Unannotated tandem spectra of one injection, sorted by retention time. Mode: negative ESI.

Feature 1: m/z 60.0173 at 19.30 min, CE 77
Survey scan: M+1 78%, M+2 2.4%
59.9855 (1)
60.0173 (100)

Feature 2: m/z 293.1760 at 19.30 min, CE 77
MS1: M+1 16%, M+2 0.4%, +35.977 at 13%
71.0141 (6)
96.9604 (6)
192.1158 (9)
220.1470 (59)
221.1548 (100)
236.1056 (60)
293.1794 (5)

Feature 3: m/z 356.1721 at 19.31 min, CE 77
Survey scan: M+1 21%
56.3006 (99)
74.4888 (95)
79.8133 (94)
115.2322 (90)
133.7903 (98)
134.9281 (94)
165.4440 (100)
237.3586 (90)
273.5623 (91)
274.0121 (100)
286.6561 (87)
305.7719 (88)

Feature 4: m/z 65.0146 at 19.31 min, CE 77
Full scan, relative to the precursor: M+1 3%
45.1868 (1)
65.0146 (100)

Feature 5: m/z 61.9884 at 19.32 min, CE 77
45.9935 (8)
61.9885 (100)

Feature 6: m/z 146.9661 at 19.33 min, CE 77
61.9884 (100)

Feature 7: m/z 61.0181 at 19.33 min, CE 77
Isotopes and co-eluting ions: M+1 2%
60.9933 (2)
61.0181 (100)

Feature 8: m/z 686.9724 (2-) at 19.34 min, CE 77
152.9962 (22)
221.9440 (13)
253.2180 (86)
254.2178 (19)
255.2328 (100)
281.2487 (57)
349.8970 (13)

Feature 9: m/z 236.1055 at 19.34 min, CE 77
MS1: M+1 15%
77.0759 (34)
116.9288 (66)
177.0918 (38)
192.1163 (70)
218.0933 (29)
236.1061 (100)

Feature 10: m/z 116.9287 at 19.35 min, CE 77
55.9238 (1)
73.0294 (2)
90.9193 (2)
99.9259 (32)
116.9287 (100)

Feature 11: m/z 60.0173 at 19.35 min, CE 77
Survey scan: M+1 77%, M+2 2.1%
59.9854 (1)
60.0173 (100)

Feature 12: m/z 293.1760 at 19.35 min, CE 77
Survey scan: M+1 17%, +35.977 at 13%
71.0140 (6)
96.9603 (5)
192.1163 (6)
220.1470 (54)
221.1549 (100)
236.1054 (50)
293.1801 (5)

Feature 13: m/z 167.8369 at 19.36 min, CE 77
43.2971 (10)
79.5437 (10)
81.7558 (10)
95.4391 (11)
132.2504 (13)
132.8680 (100)
167.8378 (15)

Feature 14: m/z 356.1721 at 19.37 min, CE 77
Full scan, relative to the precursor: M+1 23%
57.7698 (91)
62.7254 (93)
71.8424 (88)
73.7611 (85)
231.8614 (95)
351.9345 (100)

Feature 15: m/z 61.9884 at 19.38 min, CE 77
45.9935 (7)
61.9885 (100)

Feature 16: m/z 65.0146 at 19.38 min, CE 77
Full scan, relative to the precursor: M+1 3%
49.5986 (1)
65.0146 (100)

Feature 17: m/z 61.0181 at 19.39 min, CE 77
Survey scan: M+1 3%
60.9932 (2)
61.0181 (100)

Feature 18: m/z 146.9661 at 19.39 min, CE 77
45.9937 (5)
61.9885 (100)
66.5161 (4)
123.3298 (4)
128.9716 (4)

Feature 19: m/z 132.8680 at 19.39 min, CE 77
43.8490 (9)
51.4972 (7)
51.6656 (9)
58.8179 (7)
65.0147 (9)
132.8681 (100)

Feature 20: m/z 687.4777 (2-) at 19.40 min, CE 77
152.9964 (28)
216.5088 (16)
253.2178 (100)
255.2318 (92)
281.2490 (72)
411.6793 (18)

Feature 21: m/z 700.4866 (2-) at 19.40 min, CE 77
152.9966 (26)
238.7751 (16)
245.7891 (15)
253.2184 (55)
255.2326 (42)
266.3795 (15)
281.2503 (100)
282.2543 (17)

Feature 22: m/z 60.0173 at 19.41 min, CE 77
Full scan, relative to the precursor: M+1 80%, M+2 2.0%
59.9854 (1)
60.0173 (100)

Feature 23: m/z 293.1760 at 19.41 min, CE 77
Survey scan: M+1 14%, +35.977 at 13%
71.0139 (7)
96.9605 (5)
192.1157 (7)
220.1471 (57)
221.1549 (100)
236.1057 (59)
293.1789 (6)

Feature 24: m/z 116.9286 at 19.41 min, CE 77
70.5838 (1)
73.0299 (2)
99.9260 (37)
116.9288 (100)

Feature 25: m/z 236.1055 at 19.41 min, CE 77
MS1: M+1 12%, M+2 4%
177.0929 (68)
192.1162 (93)
218.0958 (31)
236.1057 (100)

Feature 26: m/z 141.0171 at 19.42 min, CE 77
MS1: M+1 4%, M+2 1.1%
59.0139 (100)

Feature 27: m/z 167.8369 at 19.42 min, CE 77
43.5700 (8)
50.8518 (8)
61.2581 (8)
132.8679 (100)
167.8368 (12)

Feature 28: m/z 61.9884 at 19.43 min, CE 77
45.9935 (8)
61.9885 (100)

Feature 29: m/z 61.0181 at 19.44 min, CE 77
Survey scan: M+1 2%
60.9932 (1)
61.0181 (100)

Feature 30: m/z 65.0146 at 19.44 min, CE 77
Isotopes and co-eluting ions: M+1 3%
40.0554 (1)
65.0146 (100)

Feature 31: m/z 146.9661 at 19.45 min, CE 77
45.9936 (4)
52.1024 (4)
61.9885 (100)

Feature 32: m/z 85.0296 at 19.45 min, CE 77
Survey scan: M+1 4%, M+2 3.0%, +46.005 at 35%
85.0299 (100)

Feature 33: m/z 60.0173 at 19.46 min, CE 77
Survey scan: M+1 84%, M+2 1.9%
59.9856 (1)
60.0173 (100)

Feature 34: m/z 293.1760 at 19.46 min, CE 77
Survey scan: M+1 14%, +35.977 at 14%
71.0140 (6)
96.9604 (5)
192.1158 (8)
220.1469 (56)
221.1549 (100)
236.1055 (58)
293.1790 (6)

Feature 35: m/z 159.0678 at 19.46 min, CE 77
58.0150 (39)
71.6709 (43)
94.0133 (45)
116.9289 (100)

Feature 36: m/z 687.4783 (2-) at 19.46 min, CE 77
148.6447 (19)
152.9956 (29)
253.2175 (85)
255.2332 (100)
281.2490 (73)
288.5043 (16)
325.3855 (19)
351.1832 (18)
463.5784 (18)
691.6289 (22)
735.3405 (18)
756.8290 (21)
818.7054 (16)
896.5452 (21)
945.0305 (21)

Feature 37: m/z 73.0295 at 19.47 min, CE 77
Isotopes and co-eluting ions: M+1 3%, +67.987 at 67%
59.2722 (2)
73.0296 (100)

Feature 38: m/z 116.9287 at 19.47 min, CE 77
94.1652 (1)
99.9260 (30)
116.9287 (100)

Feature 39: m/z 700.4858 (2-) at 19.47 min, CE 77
152.9960 (41)
253.2176 (75)
255.2331 (48)
281.2493 (100)
339.5047 (27)
434.6724 (25)
634.8879 (27)
1200.8079 (27)

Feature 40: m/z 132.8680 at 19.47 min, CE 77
55.1646 (6)
65.0147 (14)
68.4775 (7)
69.3869 (6)
94.2382 (7)
111.3366 (6)
127.5611 (7)
132.8681 (100)

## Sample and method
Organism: Escherichia coli
Mass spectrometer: Thermo Orbitrap Exploris 240
Preparation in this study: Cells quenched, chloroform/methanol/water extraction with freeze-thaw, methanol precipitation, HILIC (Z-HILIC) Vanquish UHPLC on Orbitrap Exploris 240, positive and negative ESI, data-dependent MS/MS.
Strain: clinical isolate
Material: bacterial cell pellet
Time: 0 h
Treatment: untreated growth control
Project: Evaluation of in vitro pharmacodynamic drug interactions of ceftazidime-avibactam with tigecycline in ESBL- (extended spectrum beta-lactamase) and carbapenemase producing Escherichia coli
